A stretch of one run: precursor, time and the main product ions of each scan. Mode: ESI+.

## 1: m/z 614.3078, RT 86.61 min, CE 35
strong (>30%): 596.479 595.534 597.211 567.516
medium (5-30%): 583.303 427.330 288.324 562.396 572.871 553.469 381.383 337.402 509.341 325.305 582.333 569.481 535.808 399.386 598.447 577.823 284.039 526.694

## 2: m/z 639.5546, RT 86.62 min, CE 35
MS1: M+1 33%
strong (>30%): 621.471 389.416 406.925
medium (5-30%): 611.658 387.396 620.593 312.886 388.309 630.905 622.422 469.447 370.967 579.709 205.132 603.409 467.264 509.500 551.369 369.455 616.436 580.657 391.249

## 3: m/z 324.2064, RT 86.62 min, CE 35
strong (>30%): 268.158

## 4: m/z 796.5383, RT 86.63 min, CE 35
strong (>30%): 779.300
medium (5-30%): 277.345 735.349 787.202 321.229 740.601 750.837
weak (<5%): 625.408 779.942 574.470 768.968 481.332 475.439 712.386 736.345

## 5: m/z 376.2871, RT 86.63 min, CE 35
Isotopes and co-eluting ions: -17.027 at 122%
strong (>30%): 358.266 341.196
medium (5-30%): 359.274 335.204 366.917 278.236 172.996 340.324 235.072 319.112 274.257 318.124 122.985 287.037 360.227 333.150 329.284 188.123 348.414 364.411 330.400 305.176

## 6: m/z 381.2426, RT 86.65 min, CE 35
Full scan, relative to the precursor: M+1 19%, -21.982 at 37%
strong (>30%): 363.393
medium (5-30%): 362.435

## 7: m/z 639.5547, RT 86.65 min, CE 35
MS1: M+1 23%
strong (>30%): 621.530 389.281 407.135 620.927
medium (5-30%): 313.201 371.366 386.653 622.505 611.666 387.387 598.378 369.203 191.036 393.190 205.090 593.508 578.969 594.290
weak (<5%): 602.768 234.047 560.637 341.239

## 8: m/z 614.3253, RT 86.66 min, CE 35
strong (>30%): 595.415 596.390 597.329 567.660
medium (5-30%): 578.377 568.476 582.920 573.160 605.068 371.308 379.827 593.427 531.883 307.190 362.729 353.161 557.875 553.676 569.542 426.109 396.003 271.273

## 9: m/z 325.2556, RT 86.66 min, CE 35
strong (>30%): 269.201 307.187
medium (5-30%): 268.201 247.284 171.097
weak (<5%): 157.056 143.141 185.069 267.271 249.281

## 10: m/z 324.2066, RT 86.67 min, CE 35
strong (>30%): 268.156
weak (<5%): 212.156

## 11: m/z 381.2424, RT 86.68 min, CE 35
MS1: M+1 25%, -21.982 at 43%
strong (>30%): 363.276

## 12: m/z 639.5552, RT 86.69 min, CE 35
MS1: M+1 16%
strong (>30%): 621.557 389.309 620.951 406.893
medium (5-30%): 611.625 387.244 313.088 388.231 370.933 369.380 603.254 539.513 390.039 579.425 205.147 593.193 629.520 598.200 576.849 233.056
weak (<5%): 467.468 403.326

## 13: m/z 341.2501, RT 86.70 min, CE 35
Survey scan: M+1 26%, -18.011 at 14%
strong (>30%): 323.301 324.300
medium (5-30%): 314.384 247.311 135.093 121.107
weak (<5%): 245.133 305.322 246.229 173.051

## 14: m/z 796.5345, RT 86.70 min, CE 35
strong (>30%): 779.364
medium (5-30%): 772.479 691.414 750.441 735.312 768.469 277.302 309.211
weak (<5%): 773.438 777.850 647.424 524.422 312.112 449.501 540.147 623.386 700.179 711.163

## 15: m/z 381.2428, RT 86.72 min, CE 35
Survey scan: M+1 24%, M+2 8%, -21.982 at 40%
strong (>30%): 363.283

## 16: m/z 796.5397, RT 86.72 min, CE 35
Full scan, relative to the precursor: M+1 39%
strong (>30%): 779.345
medium (5-30%): 277.279 667.292 321.230 691.672 471.504 773.610 353.076
weak (<5%): 629.547 735.401 778.551 309.308 279.345 322.941 259.269 235.231 251.297

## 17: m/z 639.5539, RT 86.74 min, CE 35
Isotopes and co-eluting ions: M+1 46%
strong (>30%): 621.538 622.378 389.418 407.035 623.292 387.233 388.740
medium (5-30%): 390.372 371.094 407.918 611.628 582.251 406.251 369.252 341.071 594.858 553.342 514.100 596.565 443.952 612.742 204.974

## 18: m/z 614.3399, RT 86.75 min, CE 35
strong (>30%): 596.483 595.642
medium (5-30%): 509.178 572.828 578.320 554.465 567.718 568.455 602.559 539.172 387.416 459.100 415.278 425.446 293.248 470.758 555.123 243.096 520.097 484.346 498.352 584.938

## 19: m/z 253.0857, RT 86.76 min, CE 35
strong (>30%): 151.086 235.217
medium (5-30%): 225.277 238.089 128.989 211.148 197.161 217.110 195.095 192.977 152.039 184.900 212.054 194.159 182.936 209.051 169.115 175.047
weak (<5%): 80.964 171.080 207.073 108.960

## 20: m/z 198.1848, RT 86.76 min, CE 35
strong (>30%): 82.983 97.057 81.035 121.075 107.051 68.977 93.042 95.037 128.045 180.166 100.042
medium (5-30%): 111.038 72.032 125.056 114.011 156.999 78.966 134.934 138.998 86.048 66.994 156.118

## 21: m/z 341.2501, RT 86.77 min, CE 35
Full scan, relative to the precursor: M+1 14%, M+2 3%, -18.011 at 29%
strong (>30%): 323.259 324.299
medium (5-30%): 247.225 135.126 120.986 248.285
weak (<5%): 245.134 305.263 173.069 143.026 149.108

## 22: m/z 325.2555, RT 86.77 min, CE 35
strong (>30%): 269.200 307.340
medium (5-30%): 268.158 171.160 185.113 143.113 157.019
weak (<5%): 289.202 213.228 144.984 283.344 183.140 129.053 169.025

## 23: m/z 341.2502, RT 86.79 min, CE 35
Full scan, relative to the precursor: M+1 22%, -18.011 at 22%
strong (>30%): 323.348
medium (5-30%): 247.293 121.083 245.134 135.055
weak (<5%): 299.360 149.065

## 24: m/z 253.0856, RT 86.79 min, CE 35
strong (>30%): 151.080 235.195
medium (5-30%): 225.186 197.124 238.071 211.023 195.137 129.071 217.093 193.109 207.213 146.952 109.106 151.997 123.008
weak (<5%): 237.095 212.006 177.042 136.978 95.088 165.046 155.080

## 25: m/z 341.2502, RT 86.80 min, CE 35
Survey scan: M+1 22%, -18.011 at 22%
strong (>30%): 323.289 324.329
medium (5-30%): 314.373 135.081 247.210 245.195 121.060 248.310
weak (<5%): 173.103

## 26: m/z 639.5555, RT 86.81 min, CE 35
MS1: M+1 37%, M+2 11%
strong (>30%): 621.566 389.281 622.483 407.126
medium (5-30%): 623.339 387.436 612.685 371.423 611.632 390.271 406.212 372.657 595.923 258.881 407.950 201.224 369.234 205.179 219.216 616.773 594.303 539.582

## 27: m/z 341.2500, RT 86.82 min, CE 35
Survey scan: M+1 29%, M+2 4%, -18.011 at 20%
strong (>30%): 323.276
medium (5-30%): 247.293 135.110 245.297 121.123
weak (<5%): 149.099 305.313 173.112

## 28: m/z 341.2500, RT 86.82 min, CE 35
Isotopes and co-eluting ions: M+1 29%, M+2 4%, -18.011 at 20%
strong (>30%): 325.309
medium (5-30%): 247.278 307.373
weak (<5%): 323.754 301.183 123.086

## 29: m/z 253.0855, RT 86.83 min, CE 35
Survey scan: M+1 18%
strong (>30%): 150.992 235.158 225.177
medium (5-30%): 211.062 176.905 217.098 209.090 238.245 195.098 169.067 206.932 123.009 137.030 152.102 109.036 239.129 232.173 129.063 154.860 95.006 132.975 174.978

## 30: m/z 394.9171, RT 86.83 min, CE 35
strong (>30%): 348.308 377.242 376.341 349.338
medium (5-30%): 350.791 301.283
weak (<5%): 266.230 336.331 227.226 319.352 252.208 337.364 386.307 236.929 303.253 263.094

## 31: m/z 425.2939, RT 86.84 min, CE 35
strong (>30%): 407.344
medium (5-30%): 365.283 406.329 379.230 377.424 367.338 383.825 341.287 307.208 361.148 380.387 327.366 337.249 253.100 381.754 408.442 397.282 284.338
weak (<5%): 269.281 255.124 174.902 390.393

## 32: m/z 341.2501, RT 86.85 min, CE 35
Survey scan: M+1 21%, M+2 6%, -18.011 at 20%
strong (>30%): 323.307
medium (5-30%): 247.240 135.033 120.995
weak (<5%): 245.123 149.144 305.322

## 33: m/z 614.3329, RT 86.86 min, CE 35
strong (>30%): 595.617 596.399 597.049 569.863
medium (5-30%): 568.692 567.567 509.300 551.610 555.781 478.700 578.802 530.581 499.261 465.384 361.166 433.525 395.281 557.727 409.444 546.109 475.557 393.952

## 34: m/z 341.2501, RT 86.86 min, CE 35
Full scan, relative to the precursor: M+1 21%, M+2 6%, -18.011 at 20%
strong (>30%): 325.372 324.333
medium (5-30%): 247.292
weak (<5%): 301.178 307.292 109.036

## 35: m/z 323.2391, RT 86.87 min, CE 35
strong (>30%): 305.210 183.116
medium (5-30%): 169.103 197.122 287.199 245.200 295.067 211.133 121.079 281.276 267.160 133.128 157.004 135.077 277.178 149.079 265.199 241.173 107.047 160.995 163.121 118.996

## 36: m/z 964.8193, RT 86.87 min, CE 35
strong (>30%): 947.172 946.432 815.870 594.698 699.831 929.463 918.110
medium (5-30%): 808.320 532.551 836.466 479.296 945.790 418.345 920.192 923.787 625.551 719.545 934.687 824.309 752.441 565.826 746.542

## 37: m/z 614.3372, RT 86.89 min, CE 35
strong (>30%): 596.381 567.630 595.369
medium (5-30%): 597.503 573.029 483.563 568.719 577.489 521.022 509.138 569.726 349.231 525.214 565.124 583.808 576.826 581.412 452.748 427.340 541.278 399.409 554.122

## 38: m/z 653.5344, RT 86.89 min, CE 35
strong (>30%): 635.715
medium (5-30%): 634.917 617.663
weak (<5%): 443.446 403.470 323.162 401.329 599.647 406.903 455.547

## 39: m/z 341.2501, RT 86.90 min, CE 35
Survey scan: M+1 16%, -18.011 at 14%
strong (>30%): 325.266 324.309
medium (5-30%): 307.334
weak (<5%): 247.259 301.246 120.975 248.241

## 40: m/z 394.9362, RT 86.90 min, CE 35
strong (>30%): 348.249 377.337 376.423 349.261
medium (5-30%): 302.378 339.020 337.176 239.151 366.320
weak (<5%): 336.249 304.318 323.267 281.194 283.304 367.192 350.390

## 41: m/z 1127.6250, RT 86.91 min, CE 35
strong (>30%): 1008.259 845.984 1091.688 1110.326 476.398 1040.311 992.924 1033.224 1083.400 636.496 784.355 463.439
medium (5-30%): 682.609 862.815 1039.430 815.826 1010.096 1070.060

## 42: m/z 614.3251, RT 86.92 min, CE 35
strong (>30%): 596.555 595.768 567.591 597.272 590.722
medium (5-30%): 568.392 337.385 572.966 231.164 553.387 578.080 585.434 275.182 415.396 441.438 208.980 330.388 586.456 411.346 519.611 544.348 346.953

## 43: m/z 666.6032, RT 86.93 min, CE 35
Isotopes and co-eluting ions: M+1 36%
strong (>30%): 648.633 649.642
medium (5-30%): 296.226 606.416 384.445 592.748 657.442 647.872 386.659 631.338 611.216 364.437 622.864 566.713 650.736 472.572 553.478 428.432 450.864
weak (<5%): 636.497 539.308 603.471

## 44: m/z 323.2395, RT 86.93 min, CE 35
strong (>30%): 305.212 183.093 245.292
medium (5-30%): 197.145 169.073 149.189 135.150 121.107 295.187 277.179 267.299 105.065 109.120 265.228 281.219 227.154 157.010 94.969 107.021 193.077 111.032 213.259

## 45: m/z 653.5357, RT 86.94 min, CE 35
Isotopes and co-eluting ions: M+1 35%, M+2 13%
strong (>30%): 635.654
medium (5-30%): 634.879 323.267 617.495
weak (<5%): 403.308 389.339 439.349 611.782 607.093 593.551

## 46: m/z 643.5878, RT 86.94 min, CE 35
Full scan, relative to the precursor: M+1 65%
strong (>30%): 625.489 626.451
medium (5-30%): 624.460 597.167 372.352 606.566 567.707 408.000 580.642 410.275 610.873 285.273 449.529 572.280 237.189 391.371 374.939 599.735 221.123 396.128 527.498 385.066

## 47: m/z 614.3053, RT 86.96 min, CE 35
strong (>30%): 596.291 595.539 568.563
medium (5-30%): 307.324 567.357 521.166 526.289 581.709 597.210 587.660 438.394 502.871 525.223 441.328 335.411 299.239 485.672 509.231 555.235 583.279 570.587 222.200

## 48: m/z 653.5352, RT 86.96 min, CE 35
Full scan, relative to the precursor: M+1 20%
strong (>30%): 635.619
medium (5-30%): 634.860
weak (<5%): 403.386 387.355

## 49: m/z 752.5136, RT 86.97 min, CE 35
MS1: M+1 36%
strong (>30%): 735.531 734.734
medium (5-30%): 277.194 719.649 623.388 717.303 733.293 233.116 707.702
weak (<5%): 573.488 706.278 431.470 691.402 602.995 299.151 726.096

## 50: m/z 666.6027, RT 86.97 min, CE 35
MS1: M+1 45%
strong (>30%): 648.497
medium (5-30%): 649.352 630.360 620.404 635.300 634.378 481.578 323.324 296.370 567.604 604.206 639.802 632.318 353.837 417.456 582.459 607.534 605.440 643.133 621.238 545.310
weak (<5%): 502.326

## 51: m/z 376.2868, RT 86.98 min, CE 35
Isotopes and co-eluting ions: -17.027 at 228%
strong (>30%): 358.133 332.365 359.194
medium (5-30%): 313.335 341.297 335.197 137.060 346.423 314.264 339.968 236.209 134.942 211.950 264.023 220.071 120.054 352.886 319.357 320.155 345.338 262.908 356.740

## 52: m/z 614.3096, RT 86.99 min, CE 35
strong (>30%): 596.552 595.550
medium (5-30%): 597.510 567.761 335.377 568.727 560.181 570.396 582.812 581.723 364.759 511.286 307.234 572.866 509.530 301.290 463.114 542.430 395.940 598.452 577.670 573.470

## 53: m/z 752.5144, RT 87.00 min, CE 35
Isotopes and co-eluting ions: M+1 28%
strong (>30%): 735.433
medium (5-30%): 623.155 277.255 734.292 265.210
weak (<5%): 706.451 647.549 279.272

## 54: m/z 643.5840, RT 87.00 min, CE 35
strong (>30%): 624.886 625.645
medium (5-30%): 606.969 335.376 585.733 597.466 626.603 432.750 583.316 397.209 614.888 611.584 409.346 562.939 399.465 567.443 598.636 629.987 608.575 391.363
weak (<5%): 279.727 312.338

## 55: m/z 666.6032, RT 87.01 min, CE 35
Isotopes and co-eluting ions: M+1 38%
strong (>30%): 649.149 648.100 631.472
medium (5-30%): 480.385 487.466 465.563 650.053 405.495 537.157 584.932 509.384 575.895 371.937 658.102 630.728 512.556 620.117 613.401 335.249 363.093 603.442 654.898

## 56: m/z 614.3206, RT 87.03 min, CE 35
strong (>30%): 595.555 596.392 597.271
medium (5-30%): 569.598 573.185 568.655 521.439 581.780 500.423 550.536 267.204 577.564 582.496 578.392 567.420 410.091 605.680 557.298 570.797 483.660 307.219 558.553

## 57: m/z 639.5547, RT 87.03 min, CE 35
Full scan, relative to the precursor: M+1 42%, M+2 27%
strong (>30%): 621.485
medium (5-30%): 389.194 406.882 622.435 620.617 371.134 387.359 611.618 369.162 249.190 598.008 522.459 551.321
weak (<5%): 331.142 218.986 607.292 585.237 340.665 379.356 373.270 575.319 355.032

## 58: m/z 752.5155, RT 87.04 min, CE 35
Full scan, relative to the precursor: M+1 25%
strong (>30%): 735.516
medium (5-30%): 734.705 691.443 321.218 623.320
weak (<5%): 309.335 647.558 733.637 397.200 597.732 594.562 717.599 296.915 299.175 305.374

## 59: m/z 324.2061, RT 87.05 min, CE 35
strong (>30%): 268.202
weak (<5%): 212.122

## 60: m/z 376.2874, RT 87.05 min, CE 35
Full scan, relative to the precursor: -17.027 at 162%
strong (>30%): 358.057 359.261 331.373
medium (5-30%): 319.335 185.125 335.114 348.258 329.237 340.653 330.244 317.199 312.381 341.383 302.196 353.723 261.324 247.310 277.138 238.097 191.139 250.256 189.101

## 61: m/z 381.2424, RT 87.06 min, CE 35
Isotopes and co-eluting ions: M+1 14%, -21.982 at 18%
strong (>30%): 363.253

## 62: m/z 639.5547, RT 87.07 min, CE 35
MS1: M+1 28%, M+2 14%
strong (>30%): 621.270 389.386 406.896
medium (5-30%): 611.528 622.464 371.096 387.394 406.015 388.347 369.362 429.950 249.280 390.733
weak (<5%): 345.381 551.282 204.907 237.122 593.465 187.053 603.081 499.397 576.589

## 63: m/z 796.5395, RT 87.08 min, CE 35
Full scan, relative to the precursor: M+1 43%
strong (>30%): 779.297 779.904
medium (5-30%): 777.983 760.148 625.668 764.463 265.079 558.935 367.023 585.126 735.694 540.651 622.252 603.373 309.320 579.385 717.519 352.984 253.039 709.697
weak (<5%): 741.329 488.711

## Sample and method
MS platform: LTQ-FT (Thermo Fisher Scientific)
Run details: a blank or control run
Dataset: LC-MS analysis of parsley
